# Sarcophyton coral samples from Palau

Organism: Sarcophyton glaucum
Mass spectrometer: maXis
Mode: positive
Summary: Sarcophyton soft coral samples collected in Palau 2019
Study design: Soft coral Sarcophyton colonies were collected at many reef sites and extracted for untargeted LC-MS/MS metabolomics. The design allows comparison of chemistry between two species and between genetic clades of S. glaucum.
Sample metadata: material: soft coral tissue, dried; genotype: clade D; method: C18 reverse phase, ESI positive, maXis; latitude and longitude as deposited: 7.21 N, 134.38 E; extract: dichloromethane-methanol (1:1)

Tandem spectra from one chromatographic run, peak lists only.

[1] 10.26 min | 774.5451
731.5009	1000
774.5439	959
163.9879	586
732.5039	486
633.5217	391
120.9412	281
307.2901	223
463.2198	213
634.5266	198
184.0549	156
772.5704	155
733.5074	150
611.5422	104
464.2190	94
612.5419	89
635.5318	78
445.2633	75
145.9745	67
771.6167	56
308.2914	50
203.1627	45
651.5319	43

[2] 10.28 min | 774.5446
731.5006	1000
774.5441	958
163.9877	676
732.5056	569
633.5214	403
120.9413	270
307.2885	249
634.5244	220
463.2184	215
772.5796	173
184.0549	132
611.5397	118
733.5089	110
145.9769	83
651.5329	78
635.5247	64
771.5554	55
263.2433	54
771.6131	49
464.2231	49
262.2411	47
445.2621	43

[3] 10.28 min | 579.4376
577.4222	1000
579.4369	717
323.1879	200
321.1728	147
325.2031	107
301.2058	90
324.1889	40

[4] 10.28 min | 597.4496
597.4473	1000
595.4393	482
579.4372	342
341.2003	227
580.4411	138
309.2072	123
339.1848	96
213.1104	78
581.4529	73
310.2151	72
594.5450	68
342.2014	64
325.2036	63
271.1537	56
343.2215	49
427.3058	49
145.0785	46
283.1534	43
145.0419	42
323.1867	42
133.0790	42
216.0950	40

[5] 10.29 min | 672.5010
672.5000	1000
416.2538	651
352.2519	382
608.5012	263
417.2562	165
609.5030	139
353.2551	102
670.5509	72
418.2514	63
218.1373	59
381.3426	46
669.5594	44
135.0935	42
355.2188	38
354.2660	35
610.5005	27

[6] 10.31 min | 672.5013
672.5005	1000
416.2533	757
352.2537	392
608.5012	231
417.2561	205
353.2545	124
609.5027	123
670.5083	109
381.3452	102
669.5185	86
147.0948	55
418.2539	45
669.4550	39
218.1362	39
135.0931	38
355.2115	38
161.1128	38
95.0578	35
354.2651	33
215.1624	32

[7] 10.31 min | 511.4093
511.4085	1000
508.5823	136
509.3944	64
283.2535	59
509.5810	56
256.2508	54
254.2331	27
282.2651	27
508.5409	18
299.2965	17
257.2523	16
341.1968	13
509.3341	13
191.0489	13
271.2668	12
356.3810	12
357.3821	11
93.0433	11
509.2603	11
249.0951	10
235.1903	10
368.3513	10

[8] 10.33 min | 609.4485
609.4476	1000
353.2001	202
354.2027	51
341.1999	22
355.2145	15
607.4688	13

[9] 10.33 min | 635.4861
635.4854	1000
353.2192	75
633.4559	15
632.5234	15
581.4548	14
295.1759	13
354.2229	13
579.4352	13
632.4767	13
633.5060	12
593.4337	11
225.1501	11
95.0581	9
157.0786	8
133.0778	8
577.4152	8
109.0742	8
594.4377	8
159.0964	8
107.0593	7
121.0770	7
349.2676	6

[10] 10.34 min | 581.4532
581.4516	1000
579.4367	238
325.2020	87
323.1892	87
327.2213	39
578.4279	28
326.2064	26
107.0584	16
121.0761	15
578.5771	14
282.2666	14
199.1346	12
294.2296	12

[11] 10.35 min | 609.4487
609.4485	1000
353.2000	199
354.2038	51
355.2094	11

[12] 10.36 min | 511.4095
511.4081	1000
508.5769	202
509.5863	104
254.2369	77
509.3862	66
256.2486	65
283.2514	62
509.2494	43
282.2657	41
356.3862	35
357.3860	24
255.2395	18
139.0883	17
107.0594	17
256.2863	16
274.2636	16
351.1779	16
509.3400	15
310.2941	15
311.2778	15
165.1101	14
137.1084	14

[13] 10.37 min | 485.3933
485.3903	1000
235.1895	156
109.0755	145
165.1048	86
293.1640	77
235.1122	72
223.0744	70
95.0224	66
131.0608	63
483.2923	58
209.0576	57
170.1347	56

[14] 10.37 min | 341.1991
341.1981	1000
339.1826	180
187.1298	83
169.0843	60
105.0413	57
91.0254	47

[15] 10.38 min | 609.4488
609.4490	1000
353.2003	253
354.2033	58
607.4357	20
355.2104	12

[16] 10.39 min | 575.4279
575.4284	1000
463.2992	214
573.4489	91
464.3037	67
351.1673	32
323.1880	30
321.1745	20
317.1998	19
572.4661	16
352.1721	14
320.2459	13
317.2331	12
135.0951	10
187.1286	10
275.1935	10
119.0612	10
123.0552	10
303.2221	10
175.0923	10
131.0634	9
151.0872	9

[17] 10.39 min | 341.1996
341.2003	1000
339.1836	138
137.0762	64
157.0794	62
149.0743	46
109.0748	45
185.0725	45
285.2095	45
135.0920	44

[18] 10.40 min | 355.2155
355.2161	1000
337.1635	73
187.0172	58
153.1714	43
313.1217	43
245.1265	40

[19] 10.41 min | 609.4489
609.4493	1000
353.2005	270
354.2038	70
607.4691	37
607.4359	34
341.2003	26
225.1482	25
159.0953	24
119.0615	22
171.0971	21
145.0786	20
133.0781	19
107.0603	18
355.2111	18
183.0979	17
147.0948	16
253.1824	16
157.0794	16
185.1151	14
211.1317	13
357.2310	12
243.1618	12

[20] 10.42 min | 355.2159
355.2143	1000
129.0374	43
181.0625	40
151.0887	39

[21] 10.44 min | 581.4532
581.4519	1000
579.4356	910
325.2043	895
326.2086	231
323.1894	149
578.4286	95
578.5026	67
327.2195	59
147.0945	54
107.0593	51
579.5190	51
159.0959	46
161.1118	46
133.0793	37

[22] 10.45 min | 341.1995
341.2012	1000
339.1822	107
161.1121	106
151.0911	59
107.0591	55
121.0769	53
154.1023	50

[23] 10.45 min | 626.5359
623.4655	1000
626.5368	867
624.4697	567
84.9992	152
563.4406	138
623.0317	121
367.2193	112
564.4460	76
311.2116	73
341.2003	60
369.2326	53
99.0183	44
368.2218	42
567.4732	42
297.1962	41

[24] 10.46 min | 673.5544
673.5482	1000
381.3440	549
417.3020	450
161.1116	323
175.1289	220
147.0955	214
149.1112	188
382.3483	181
135.0931	165
159.0952	157
95.0579	140
173.1130	140
109.0750	136
297.2470	135
418.3061	131
163.1275	122
671.5529	115
125.1080	114
123.0935	108
257.2125	106
670.5557	102
229.1802	91

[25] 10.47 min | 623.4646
623.4647	1000
540.0040	385
620.5288	296
367.2203	158
84.9993	139
475.9887	124
477.9862	116
558.0165	99
563.4404	97
341.2014	97
311.2129	82
339.1851	81
621.4524	76
455.9816	75
366.2314	68
364.2829	67
565.4564	64
363.2788	61
393.9635	59
331.9489	50
621.5439	50
413.9633	45

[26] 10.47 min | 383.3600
147.0944	1000
161.1116	663
383.3592	386
109.0747	300
135.0941	296
175.1265	289
133.0782	217
105.0423	214
107.0589	201
215.1634	176
149.1110	163
95.0573	156
119.0614	143
121.0742	138
123.0931	133
243.1966	132
93.0437	126
159.0965	122
81.0404	119
189.1454	110
145.0809	98
97.0749	96

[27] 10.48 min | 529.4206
529.4222	1000
429.3291	997
430.3373	271
95.0574	238
527.4113	153
490.4585	130
79.0231	121
235.1872	119
137.0714	117
135.0957	112
187.1293	112
217.1748	111
404.3508	103
513.3738	102
234.2062	98
189.1469	96
145.0798	95
431.3149	93
191.1601	89
133.0784	88
148.0927	84
401.3268	78

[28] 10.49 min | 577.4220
577.4211	1000
321.1726	13
323.1870	7
325.2019	6
575.4068	5

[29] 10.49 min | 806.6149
806.6155	1000
803.6194	26
184.0539	12
804.6169	10
738.5664	8
496.3180	7
802.6223	6

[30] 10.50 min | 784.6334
276.2561	1000
586.5555	288
277.2587	227
328.3099	224
604.5648	180
259.2273	177
424.3726	171
587.5577	169
294.2675	117
766.6188	115
588.5684	104
605.5692	94
767.6277	71
394.3592	61
425.3757	50
589.5786	42
278.2651	41
329.3140	40

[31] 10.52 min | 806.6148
806.6148	1000
738.5654	40
803.6229	33
739.5687	32
804.6362	12
804.6100	11
499.3337	9
184.0545	9
376.3180	9
804.6950	8
741.5784	7
577.4135	7
740.5500	7
802.6154	6
610.5501	6
804.5445	6

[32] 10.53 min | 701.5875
97.0734	1000
255.1974	934
409.3756	920
147.0953	846
311.2618	810
161.1117	678
149.1108	628
699.5184	565
203.1643	495
83.0567	444
159.0957	422
121.0767	400
95.0572	389
135.0936	376
175.1280	376
173.1125	367
187.1278	367
410.3781	347
123.0926	321
189.1449	281
177.1430	250
109.0743	243

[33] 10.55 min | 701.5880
255.1961	1000
97.0731	942
311.2618	875
409.3749	745
161.1121	573
147.0962	548
203.1624	439
135.0930	436
95.0578	400
293.2017	377
83.0562	365
163.1262	333
215.1638	323
699.5201	320
410.3784	311
159.0956	283
175.1284	282
201.1458	273
297.2489	270
149.1097	248
121.0769	245
187.1295	225

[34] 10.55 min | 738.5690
738.5683	1000
614.5474	355
482.3233	274
315.1824	271
358.2997	194
615.5502	152
333.1938	101
483.3277	65
359.3049	50
735.5474	47
664.5311	43
184.0549	42
663.5264	39
616.5490	39
316.1852	37
723.5695	34
360.3141	34
408.2835	32
736.5815	32
735.4988	30
484.3192	26
695.4984	22

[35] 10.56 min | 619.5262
619.5259	1000
363.2789	451
540.0032	299
364.2805	140
477.9835	64
558.0157	63
393.9628	59
617.4788	51
475.9890	49
616.5001	48
415.9680	45
455.9843	41
367.2191	36
560.4974	32
616.5746	30
353.1984	28
541.0016	24
335.2497	20
351.9388	18

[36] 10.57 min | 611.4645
611.4634	1000
355.2165	167
609.4825	91
356.2195	60
608.6684	46
357.2306	16
325.2016	15
609.6718	10
340.3104	9
296.3212	9
608.4818	9
327.2235	8
326.2059	8
352.3864	8
353.2045	8
149.1096	7

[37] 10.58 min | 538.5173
264.2550	1000
265.2587	217
282.2669	178
252.2544	121

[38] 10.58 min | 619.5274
619.5269	1000
363.2795	542
540.0070	221
617.4736	124
364.2815	120
558.0164	88
560.5005	85
477.9845	66
561.4999	53
415.9625	46
455.9830	44
616.4903	44
367.2177	42
557.4529	42
541.0090	37
393.9620	35
331.9428	25
475.9915	23

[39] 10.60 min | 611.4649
611.4641	1000
355.2161	263
609.4838	144
325.2037	66
356.2175	62
608.6700	36
609.6758	33
357.2321	29
326.2069	20
359.2134	18
121.0768	14
341.1971	13
608.4767	13
609.3133	13
352.3889	12

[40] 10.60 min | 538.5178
264.2552	1000
265.2585	184
282.2675	173
252.2552	109
283.2698	44
536.6110	43

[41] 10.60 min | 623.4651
623.4656	1000
620.5295	220
540.0048	182
621.5336	72
477.9836	71
558.0153	70
475.9888	46
364.2791	45
363.2766	41
621.4365	36
393.9644	33
84.9984	32
367.2122	29
351.9532	28
455.9834	25
560.5008	23
415.9686	22
457.9773	21
563.4461	20
413.9686	20
331.9466	20
369.2339	19

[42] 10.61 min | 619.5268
619.5267	1000
363.2783	472
540.0081	272
364.2822	127
558.0124	117
617.4725	100
477.9856	97
475.9942	75
335.2470	67
393.9660	59
455.9846	50
413.9693	48
616.4797	47
557.4533	44
415.9673	40
121.0771	28
275.1898	28
107.0565	27
560.5006	23
159.0950	21
353.9413	20
365.2903	19

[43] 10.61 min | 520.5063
264.2550	1000
265.2580	333
282.2684	185
252.2519	161
518.4492	152
517.3280	102
517.3770	77
517.4175	69
296.3184	63
518.3420	62
71.0547	53
520.5070	52
328.3403	49
267.1545	48
283.2728	48
518.2924	47
191.0943	46
393.2765	45
96.0544	43

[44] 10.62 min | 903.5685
625.2653	1000
903.5698	834
626.2700	456
538.2546	415
565.2451	368
885.5549	266
607.2564	219
886.5651	204
566.2448	174
537.2479	159
503.2442	139
539.2585	111
581.2770	101
608.2582	97
521.2524	94
624.2576	85
627.2748	70
606.2496	55
504.2455	52
582.2826	48
887.5673	44

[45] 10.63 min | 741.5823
741.5823	1000
315.1822	385
184.0545	148
333.1938	137
738.5726	95
739.5718	90
316.1871	77
723.5759	68
724.5779	42
334.1949	30
331.1772	23
614.5501	22
685.4588	22
609.4913	20
695.4935	20
325.2017	16
358.3049	16

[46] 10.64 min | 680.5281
680.5280	1000
616.5287	327
424.2801	313
617.5308	142
325.2028	142
609.4868	138
360.2802	122
399.2443	104
425.2825	77
610.4880	50
362.2949	41
426.2812	40
678.5190	31
275.1155	31
326.2069	30
361.2824	28
677.5336	27
678.5660	26
545.4923	24
678.4557	22
107.0608	21
677.4950	21

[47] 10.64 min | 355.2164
355.2147	1000
187.0173	52
183.0136	47
295.0976	47
124.0639	44
353.1618	44

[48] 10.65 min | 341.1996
341.1991	1000
339.1842	228
107.0583	67
279.1113	63
323.1833	59
280.2485	56
175.0953	53
253.1326	51

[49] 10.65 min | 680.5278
680.5281	1000
325.2048	333
424.2816	333
609.4865	331
616.5265	300
610.4902	182
360.2808	122
617.5287	121
326.2069	76
107.0595	67
362.2970	59
677.4595	56
677.5425	51
425.2830	50
678.5421	45
361.2799	39
611.4872	27
545.4963	27
678.4443	27
85.0002	26
618.5305	23
367.2774	21

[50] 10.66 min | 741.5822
741.5810	1000
315.1837	452
184.0548	147
333.1939	126
739.5667	95
316.1871	60
738.5667	54
723.5706	49
685.4702	41
614.5544	36
724.5772	32
331.1801	31
695.4943	20

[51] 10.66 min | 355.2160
355.2150	1000
353.1362	108
223.0768	104
213.0854	45
279.1076	45

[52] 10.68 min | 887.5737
609.2701	1000
591.2596	847
887.5734	612
610.2738	364
592.2630	359
608.2618	245
549.2475	153
531.2395	103
593.2679	89
559.2343	88
611.2765	87
869.5603	81
870.5673	61
884.6283	59
548.2388	54
885.6265	47
550.2521	42

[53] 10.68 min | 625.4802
625.4799	1000
622.0284	904
369.2321	353
623.0320	177
370.2367	115
565.4576	114
623.4638	104
540.0023	86
84.9993	76
99.0169	67
558.0126	51
566.4611	48
311.2135	43
309.2079	41
477.9850	41

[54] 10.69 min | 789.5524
789.5510	1000
729.5298	157
786.5904	151
279.0747	97
787.5912	94
297.0855	78
730.5306	53
674.4664	45
677.4248	37
235.0802	36
617.4012	30
298.0866	24
353.1503	24
678.4293	21
207.0823	20
280.0772	20
618.4056	18
251.0751	16
233.0662	15
786.0548	15
686.4969	14
261.0569	14

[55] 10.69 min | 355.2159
355.2152	1000
93.0434	76
179.0854	73
353.1568	69
163.0538	56
353.1930	54
123.0172	53

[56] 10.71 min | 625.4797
625.4801	1000
622.0291	364
565.4592	126
369.2323	112
623.0305	90
623.4642	53
566.4631	47
540.0043	41
370.2369	33
99.0176	31
623.5156	22
311.2111	21
371.2407	17
477.9809	17
84.9987	16
415.9687	16

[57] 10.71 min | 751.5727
751.5718	1000
361.2653	286
392.2872	83
362.2675	73
307.2877	37
203.1612	27
611.5397	26
748.5775	24
749.5718	24
469.3056	23
294.3016	19
393.2914	18
269.2123	16
107.0595	15
157.0813	15
171.0975	15
105.0441	14
133.0775	14
129.0319	14
749.5201	14
147.0956	12
347.2088	12

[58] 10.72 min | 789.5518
789.5513	1000
279.0750	172
786.5856	154
787.5908	113
729.5341	99
297.0852	91
677.4225	46
730.5322	44
280.0764	38
617.4022	37
207.0824	36
233.0685	30
235.0852	28
353.1523	27
298.0889	25
505.2762	20
785.6427	19
785.5865	18
674.4639	17
184.0559	17
731.5276	16
261.0609	13

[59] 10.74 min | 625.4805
625.4800	1000
622.0281	541
623.0346	120
565.4562	115
623.4632	53
540.0011	46
99.0172	35
369.2341	35
566.4598	33
558.0115	24
84.9991	23
477.9860	23

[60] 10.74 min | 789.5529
789.5527	1000
279.0737	218
297.0840	138
786.5871	109
729.5329	80
787.6096	74
677.4308	58
730.5308	56
233.0643	44
261.0604	40
251.0802	31
353.1529	30
617.4053	30
207.0844	28
280.0761	27
269.0904	23
298.0877	22
678.4211	22
735.4772	21
226.9370	20
563.4525	19
618.4033	16

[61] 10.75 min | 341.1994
341.2006	1000
339.1829	279
296.3166	64
149.0727	62
157.0825	61
119.0635	55

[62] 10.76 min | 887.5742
591.2593	1000
609.2687	506
592.2620	450
887.5738	266
610.2720	194
608.2629	130
869.5641	119
531.2374	103
593.2646	103
559.2314	82
870.5643	77
549.2474	67
884.6292	53
532.2382	42
611.2755	41
885.6328	41

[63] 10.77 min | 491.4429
253.2018	1000
113.0709	601
165.1071	521
235.1902	354
217.1776	186
81.0395	181
95.0572	143
85.0729	110
107.0596	103
254.2063	100
133.0775	85
236.1947	77
123.0923	76
179.1228	73
109.0740	65
239.2175	55
167.1221	53
166.1102	45
489.4301	44
147.0945	43
223.1911	43
155.1226	42
